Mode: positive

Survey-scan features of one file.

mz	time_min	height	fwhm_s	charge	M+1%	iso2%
167.984	15.08	1.5e1	5	-	-	-
469.440	15.08	1.1e1	3	-	-	-
465.260	15.09	3.0e1	6	-	-	-
447.252	15.09	3.2e1	6	-	-	-
581.580	15.09	2.9e1	7	-	-	-
617.574	15.09	2.7e1	7	-	-	-
513.506	15.09	2.2e1	4	-	-	-
476.422	15.09	1.6e1	2	-	-	-
673.642	15.09	1.5e1	2	-	-	-
576.545	15.10	6.5e1	6	-	-	-
620.606	15.10	6.0e1	13	1	39	-
544.484	15.10	2.8e1	7	-	-	-
547.501	15.10	2.5e1	9	-	-	-
452.418	15.10	2.2e1	6	-	-	-
684.634	15.10	2.2e1	9	-	-	-
666.689	15.10	2.0e1	5	-	-	-
185.987	15.10	1.8e1	5	-	-	-
619.450	15.10	1.0e1	4	-	-	-
594.591	15.11	5.3e1	13	-	-	-
568.571	15.11	4.8e1	4	-	-	-
165.990	15.11	4.1e1	16	-	-	-
484.485	15.11	3.9e1	10	-	-	-
616.564	15.11	3.8e1	7	-	-	-
453.779	15.11	2.6e1	12	-	-	-
661.652	15.11	2.0e1	3	-	-	-
667.616	15.11	1.1e1	3	-	-	-
105.957	15.11	1.0e1	3	-	-	-
608.603	15.12	6.1e1	4	-	-	-
662.652	15.12	3.5e1	21	-	-	-
117.961	15.12	2.9e1	14	-	-	-
656.621	15.12	2.8e1	7	-	-	-
495.481	15.12	2.2e1	7	-	-	-
704.701	15.12	1.9e1	3	-	-	-
543.556	15.12	1.1e1	4	-	-	-
496.476	15.13	6.1e1	8	-	-	-
594.582	15.13	5.3e1	7	-	-	-
138.976	15.13	4.4e1	21	-	-	-
492.457	15.13	3.9e1	3	-	-	-
644.623	15.13	3.5e1	4	-	-	-
521.490	15.13	2.9e1	4	-	-	-
609.596	15.13	2.9e1	6	-	-	-
674.656	15.13	2.8e1	7	-	-	-
478.435	15.13	2.8e1	6	-	-	-
607.607	15.13	2.4e1	3	-	-	-
516.455	15.13	2.0e1	5	-	-	-
125.970	15.13	1.7e1	4	-	-	-
101.963	15.13	1.6e1	6	-	-	-
596.607	15.14	5.5e1	4	-	-	-
507.263	15.14	5.5e1	9	-	-	-
549.505	15.14	3.5e1	6	-	-	-
154.965	15.14	1.9e1	4	-	-	-
599.516	15.14	1.7e1	5	-	-	-
630.593	15.14	4.5e1	5	-	-	-
498.504	15.14	4.5e1	8	-	-	-
525.512	15.14	3.4e1	6	-	-	-
712.669	15.14	1.9e1	15	-	-	-
167.986	15.14	1.8e1	4	-	-	-
224.993	15.14	1.7e1	5	-	-	-
610.608	15.15	5.6e1	3	1	45	-
512.512	15.15	5.2e1	13	-	-	-
284.910	15.15	3.2e1	23	-	-	-
652.670	15.15	3.0e1	6	-	-	-
561.517	15.15	3.0e1	2	-	-	-
701.649	15.15	1.1e1	5	-	-	-
546.501	15.16	6.7e1	27	-	-	-
110.016	15.16	3.0e1	14	-	-	-
507.471	15.16	2.3e1	3	-	-	-
456.447	15.16	2.1e1	3	-	-	-
519.473	15.16	1.9e1	9	-	-	-
154.971	15.16	1.8e1	3	-	-	-
464.421	15.16	1.6e1	3	-	-	-
620.610	15.17	5.1e1	6	-	-	-
636.636	15.17	4.3e1	4	-	-	-
600.552	15.17	3.4e1	3	-	-	-
519.467	15.17	2.6e1	5	-	-	-
659.617	15.17	1.9e1	6	-	-	-
485.487	15.17	1.5e1	3	-	-	-
562.531	15.18	6.9e1	10	-	-	-
594.602	15.18	6.5e1	3	-	-	-
565.541	15.18	3.4e1	5	-	-	-
559.507	15.18	2.0e1	3	-	-	-
101.964	15.18	1.8e1	4	-	-	-
124.965	15.18	1.5e1	5	-	-	-
136.023	15.18	1.3e1	7	-	-	-
687.649	15.18	1.2e1	9	-	-	-
142.991	15.19	5.1e1	13	-	-	-
574.534	15.19	4.8e1	8	-	-	-
638.647	15.19	4.4e1	9	-	-	-
600.541	15.19	3.1e1	4	-	-	-
649.652	15.19	2.1e1	5	-	-	-
691.673	15.19	1.8e1	5	-	-	-
113.519	15.19	1.5e1	3	-	-	-
500.527	15.19	1.4e1	3	-	-	-
639.670	15.19	1.3e1	3	-	-	-
436.394	15.19	1.2e1	7	-	-	-
115.965	15.20	6.5e1	27	-	-	-
494.469	15.20	5.5e1	15	1	47	-
634.617	15.20	4.8e1	5	-	-	-
537.525	15.20	4.3e1	5	-	-	-
539.191	15.20	2.3e1	7	-	-	-
716.698	15.20	2.2e1	4	-	-	-
744.705	15.20	1.3e1	5	-	-	-
608.597	15.20	5.6e1	3	-	-	-
572.515	15.20	4.8e1	8	-	-	-
672.634	15.20	3.1e1	8	-	-	-
137.969	15.20	2.3e1	5	-	-	-
615.565	15.20	2.2e1	8	-	-	-
653.642	15.20	1.6e1	4	-	-	-
742.685	15.20	1.3e1	4	-	-	-
526.523	15.21	6.7e1	6	-	-	-
574.524	15.21	6.2e1	7	-	-	-
507.274	15.21	5.3e1	4	-	-	-
484.487	15.21	4.4e1	12	-	-	-
245.881	15.21	3.8e1	7	-	-	-
628.578	15.21	3.2e1	5	-	-	-
593.593	15.21	3.1e1	3	-	-	-
702.675	15.21	2.9e1	5	-	-	-
661.636	15.21	2.3e1	7	-	-	-
494.805	15.21	1.6e1	6	-	-	-
627.646	15.21	1.5e1	2	-	-	-
399.305	15.21	1.4e1	4	-	-	-
111.279	15.21	1.2e1	15	-	-	-
101.507	15.22	4.3e1	42	-	-	-
591.555	15.22	3.6e1	4	-	-	-
468.451	15.22	3.5e1	6	-	-	-
472.471	15.22	1.9e1	10	-	-	-
224.988	15.22	1.9e1	9	-	-	-
442.436	15.22	1.6e1	3	-	-	-
506.468	15.23	5.1e1	6	-	-	-
565.561	15.23	4.1e1	5	-	-	-
630.598	15.23	3.6e1	4	-	-	-
603.561	15.23	2.7e1	5	-	-	-
513.516	15.23	2.3e1	5	-	-	-
673.652	15.23	2.2e1	5	-	-	-
188.974	15.23	1.5e1	4	-	-	-
479.442	15.23	1.4e1	4	-	-	-
369.295	15.24	5.2e1	4	-	-	-
539.534	15.24	4.2e1	8	-	-	-
165.994	15.24	4.1e1	5	-	-	-
549.520	15.24	4.1e1	8	-	-	-
492.454	15.24	3.8e1	10	-	-	-
676.655	15.24	3.4e1	6	-	-	-
589.542	15.24	3.1e1	4	-	-	-
510.392	15.24	2.6e1	7	-	-	-
125.967	15.24	1.3e1	4	-	-	-
595.594	15.25	4.4e1	7	-	-	-
101.009	15.25	3.8e1	41	-	-	-
645.611	15.25	3.2e1	3	-	-	-
684.639	15.25	2.8e1	9	-	-	-
530.469	15.25	2.4e1	6	-	-	-
186.979	15.25	6.3e1	20	-	-	-
607.593	15.25	3.9e1	7	-	-	-
478.430	15.25	3.4e1	5	-	-	-
146.978	15.25	3.4e1	6	-	-	-
569.575	15.25	3.1e1	3	-	-	-
114.016	15.25	2.7e1	30	-	-	-
508.284	15.25	1.3e1	4	-	-	-
100.012	15.26	6.0e1	41	-	-	-
587.532	15.26	2.6e1	4	-	-	-
670.614	15.26	1.9e1	4	-	-	-
178.988	15.26	1.7e1	8	-	-	-
642.597	15.27	3.4e1	5	-	-	-
583.597	15.27	3.2e1	6	-	-	-
470.470	15.27	3.0e1	11	-	-	-
559.497	15.27	2.2e1	6	-	-	-
451.788	15.27	1.5e1	6	-	-	-
314.277	15.27	1.0e1	3	-	-	-
574.531	15.28	6.7e1	5	-	-	-
618.583	15.28	5.0e1	6	-	-	-
572.523	15.28	3.9e1	6	-	-	-
674.665	15.28	3.5e1	7	-	-	-
110.020	15.28	3.1e1	6	-	-	-
642.585	15.28	3.0e1	4	-	-	-
665.663	15.28	2.5e1	2	-	-	-
100.955	15.28	2.3e1	8	-	-	-
494.471	15.29	6.1e1	4	-	-	-
243.882	15.29	5.4e1	4	-	-	-
636.630	15.29	5.3e1	4	-	-	-
596.606	15.29	4.8e1	4	-	-	-
660.645	15.29	4.4e1	4	-	-	-
586.534	15.29	4.4e1	9	-	-	-
525.527	15.29	3.8e1	3	-	-	-
563.534	15.29	3.7e1	8	-	-	-
570.578	15.29	3.5e1	5	-	-	-
183.964	15.29	2.4e1	5	-	-	-
698.659	15.29	2.0e1	6	-	-	-
700.678	15.29	1.9e1	7	-	-	-
311.256	15.29	1.3e1	5	-	-	-
355.285	15.29	1.3e1	4	-	-	-
585.630	15.29	1.0e1	4	-	-	-
590.560	15.30	6.9e1	7	1	48	-
594.597	15.30	6.2e1	4	-	-	-
581.582	15.30	4.1e1	12	-	-	-
570.493	15.30	3.2e1	6	-	-	-
611.641	15.30	2.5e1	5	-	-	-
675.658	15.30	2.2e1	9	-	-	-
243.885	15.31	6.7e1	17	-	-	-
471.326	15.31	4.2e1	10	-	-	-
480.455	15.31	4.1e1	6	-	-	-
638.660	15.31	3.5e1	4	-	-	-
497.482	15.31	3.4e1	4	-	-	-
545.485	15.31	2.4e1	5	-	-	-
561.132	15.31	2.0e1	4	-	-	-
469.458	15.31	1.8e1	3	-	-	-
512.513	15.31	6.1e1	6	-	-	-
616.580	15.31	5.7e1	20	-	-	-
650.652	15.31	4.7e1	5	-	-	-
453.775	15.31	2.5e1	5	-	-	-
490.432	15.31	1.7e1	7	-	-	-
124.963	15.31	1.3e1	3	-	-	-
542.456	15.31	1.1e1	4	-	-	-
102.090	15.31	1.0e1	5	-	-	-
110.017	15.32	3.0e1	26	-	-	-
547.501	15.32	3.0e1	12	-	-	-
560.127	15.32	2.3e1	5	-	-	-
722.650	15.32	1.4e1	2	-	-	-
582.592	15.33	6.0e1	8	-	-	-
579.561	15.33	4.5e1	6	-	-	-
600.544	15.33	4.3e1	5	1	55	-
603.551	15.33	3.0e1	7	-	-	-
509.488	15.33	3.0e1	15	-	-	-
589.543	15.33	2.9e1	4	-	-	-
704.694	15.33	2.8e1	3	-	-	-
140.963	15.33	2.0e1	5	-	-	-
158.961	15.33	1.8e1	5	-	-	-
568.569	15.34	6.7e1	6	-	-	-
648.643	15.34	5.8e1	19	-	-	-
551.537	15.34	5.1e1	7	-	-	-
635.624	15.34	3.8e1	8	-	-	-
456.449	15.34	3.2e1	3	-	-	-
626.550	15.34	2.0e1	5	-	-	-
720.720	15.34	1.8e1	4	-	-	-
125.970	15.34	1.6e1	4	-	-	-
113.515	15.34	1.2e1	9	-	-	-
685.644	15.34	1.1e1	6	-	-	-
539.532	15.35	4.3e1	3	-	-	-
614.552	15.35	3.9e1	5	-	-	-
535.503	15.35	3.8e1	15	-	-	-
466.437	15.35	3.4e1	5	-	-	-
688.664	15.35	3.3e1	9	-	-	-
541.548	15.35	3.2e1	9	-	-	-
691.687	15.35	2.2e1	10	-	-	-
101.962	15.35	1.8e1	5	-	-	-
156.991	15.35	1.7e1	5	-	-	-
703.677	15.35	1.3e1	4	-	-	-
577.546	15.36	5.1e1	8	-	-	-
532.478	15.36	4.9e1	5	-	-	-
142.987	15.36	3.8e1	3	-	-	-
558.499	15.36	3.8e1	16	-	-	-
495.459	15.36	3.7e1	6	-	-	-
504.448	15.36	2.9e1	6	-	-	-
506.256	15.36	2.4e1	5	-	-	-
556.484	15.36	2.3e1	5	-	-	-
700.667	15.36	2.1e1	7	-	-	-
137.962	15.36	1.9e1	11	-	-	-
673.654	15.36	1.8e1	5	-	-	-
186.146	15.36	1.0e1	3	-	-	-
602.557	15.36	5.9e1	7	-	-	-
674.653	15.36	4.5e1	7	-	-	-
589.554	15.36	3.4e1	4	-	-	-
587.528	15.36	3.1e1	5	-	-	-
569.584	15.36	2.8e1	5	-	-	-
670.626	15.36	2.7e1	3	-	-	-
631.591	15.36	2.5e1	4	-	-	-
508.270	15.36	1.9e1	4	-	-	-
136.024	15.36	1.6e1	4	-	-	-
454.439	15.37	2.4e1	14	-	-	-
724.661	15.37	1.7e1	6	-	-	-
518.471	15.38	4.1e1	5	-	-	-
138.980	15.38	3.7e1	4	-	-	-
468.457	15.38	3.5e1	7	-	-	-
507.473	15.38	3.1e1	8	-	-	-
680.697	15.38	3.1e1	4	-	-	-
612.549	15.38	2.6e1	5	-	-	-
613.553	15.38	2.0e1	3	-	-	-
422.351	15.38	1.7e1	3	-	-	-
574.523	15.39	6.5e1	9	-	-	-
600.550	15.39	4.7e1	8	-	-	-
572.515	15.39	4.3e1	4	-	-	-
652.661	15.39	4.2e1	6	-	-	-
591.557	15.39	3.9e1	6	-	-	-
617.578	15.39	3.4e1	5	-	-	-
158.967	15.39	2.7e1	6	-	-	-
105.954	15.39	1.2e1	6	-	-	-
638.655	15.40	5.3e1	3	-	-	-
644.604	15.40	5.0e1	11	-	-	-
614.566	15.40	4.4e1	4	-	-	-
637.641	15.40	4.1e1	5	-	-	-
497.492	15.40	3.0e1	11	-	-	-
483.478	15.40	2.2e1	4	-	-	-
646.628	15.41	5.8e1	25	1	55	-
575.534	15.41	4.3e1	2	-	-	-
525.517	15.41	4.3e1	5	-	-	-
146.980	15.41	4.3e1	11	-	-	-
676.661	15.41	3.9e1	7	-	-	-
605.581	15.41	3.8e1	6	-	-	-
570.581	15.41	3.5e1	5	-	-	-
692.694	15.41	3.2e1	4	-	-	-
649.644	15.41	3.0e1	7	-	-	-
682.646	15.41	2.6e1	5	-	-	-
341.261	15.41	1.3e1	12	-	-	-
610.610	15.42	5.6e1	6	-	-	-
492.451	15.42	3.0e1	5	-	-	-
325.271	15.42	2.7e1	6	-	-	-
103.958	15.42	2.6e1	19	-	-	-
659.632	15.42	2.5e1	4	-	-	-
559.508	15.42	2.1e1	8	-	-	-
443.332	15.42	1.8e1	6	-	-	-
186.983	15.42	5.9e1	9	-	-	-
541.539	15.42	4.0e1	3	-	-	-
585.509	15.42	1.9e1	4	-	-	-
124.969	15.42	1.4e1	6	-	-	-
301.141	15.42	1.2e1	4	-	-	-
406.338	15.42	1.1e1	8	-	-	-
546.495	15.43	5.8e1	2	-	-	-
551.527	15.43	5.4e1	9	-	-	-
518.463	15.43	3.9e1	5	-	-	-
603.561	15.43	3.7e1	8	-	-	-
675.655	15.43	3.0e1	3	-	-	-
527.225	15.43	2.4e1	4	-	-	-
539.177	15.43	1.1e1	3	-	-	-
563.531	15.44	4.6e1	7	-	-	-
619.601	15.44	3.8e1	4	-	-	-
690.666	15.44	3.1e1	3	-	-	-
653.671	15.44	2.2e1	4	-	-	-
471.466	15.44	1.2e1	4	-	-	-
523.508	15.45	4.0e1	5	-	-	-
671.615	15.45	1.4e1	5	-	-	-
494.464	15.46	6.2e1	18	-	-	-
553.548	15.46	5.4e1	14	-	-	-
115.963	15.46	4.7e1	4	-	-	-
555.569	15.46	3.9e1	8	-	-	-
427.301	15.46	3.5e1	7	-	-	-
499.496	15.46	2.8e1	7	-	-	-
383.272	15.47	5.6e1	2	-	-	-
672.643	15.47	4.2e1	2	-	-	-
665.682	15.47	3.3e1	8	-	-	-
165.994	15.47	3.2e1	9	-	-	-
625.629	15.47	3.0e1	6	-	-	-
521.493	15.47	2.9e1	10	-	-	-
746.752	15.47	1.4e1	4	-	-	-
430.447	15.47	1.1e1	4	-	-	-
632.605	15.47	6.6e1	24	-	-	-
586.527	15.47	5.0e1	12	-	-	-
638.647	15.47	4.8e1	7	-	-	-
518.474	15.47	4.0e1	3	-	-	-
516.455	15.47	2.3e1	4	-	-	-
479.442	15.47	1.2e1	3	-	-	-
593.582	15.48	5.2e1	20	-	-	-
509.482	15.48	3.6e1	5	-	-	-
722.719	15.48	1.8e1	6	-	-	-
582.583	15.49	6.5e1	5	-	-	-
646.619	15.49	6.1e1	9	-	-	-
664.659	15.49	5.4e1	5	-	-	-
514.520	15.49	3.5e1	9	-	-	-
456.455	15.49	2.6e1	4	1	35	-
663.656	15.49	2.5e1	3	-	-	-
639.659	15.49	2.4e1	4	-	-	-
224.991	15.49	2.2e1	5	-	-	-
758.750	15.49	1.3e1	3	-	-	-
597.607	15.50	3.8e1	5	-	-	-
541.544	15.50	3.6e1	4	-	-	-
700.673	15.50	2.9e1	6	-	-	-
136.020	15.50	1.5e1	9	-	-	-
487.354	15.50	1.3e1	4	-	-	-
162.910	15.50	1.0e1	7	-	-	-
577.544	15.51	5.0e1	9	-	-	-
558.498	15.51	4.7e1	20	-	-	-
628.569	15.51	4.3e1	11	-	-	-
635.625	15.51	3.9e1	9	-	-	-
688.672	15.51	3.7e1	4	-	-	-
569.576	15.51	3.7e1	6	-	-	-
383.277	15.51	3.5e1	5	-	-	-
668.611	15.51	2.5e1	10	-	-	-
718.707	15.51	2.5e1	7	-	-	-
100.960	15.51	1.7e1	7	-	-	-
697.645	15.51	1.2e1	4	-	-	-
526.523	15.52	6.9e1	4	-	-	-
624.636	15.52	6.0e1	9	-	-	-
492.455	15.52	4.2e1	3	1	44	-
142.989	15.52	4.1e1	21	-	-	-
480.446	15.52	3.6e1	5	1	48	-
611.630	15.52	3.6e1	11	-	-	-
684.639	15.52	3.4e1	9	-	-	-
226.951	15.52	3.2e1	6	-	-	-
704.707	15.52	3.2e1	5	-	-	-
138.976	15.52	3.0e1	16	-	-	-
661.638	15.52	2.9e1	10	-	-	-
599.523	15.52	2.7e1	5	-	-	-
137.966	15.52	1.9e1	6	-	-	-
102.087	15.52	1.6e1	6	-	-	-
546.502	15.53	6.2e1	3	-	-	-
658.611	15.53	5.1e1	5	-	-	-
572.507	15.53	4.5e1	5	-	-	-
146.981	15.53	4.2e1	35	-	-	-
623.626	15.53	4.2e1	8	-	-	-
555.558	15.53	4.2e1	14	-	-	-
598.612	15.53	3.7e1	5	-	-	-
666.685	15.53	3.0e1	4	-	-	-
223.988	15.53	5.1e1	8	-	-	-
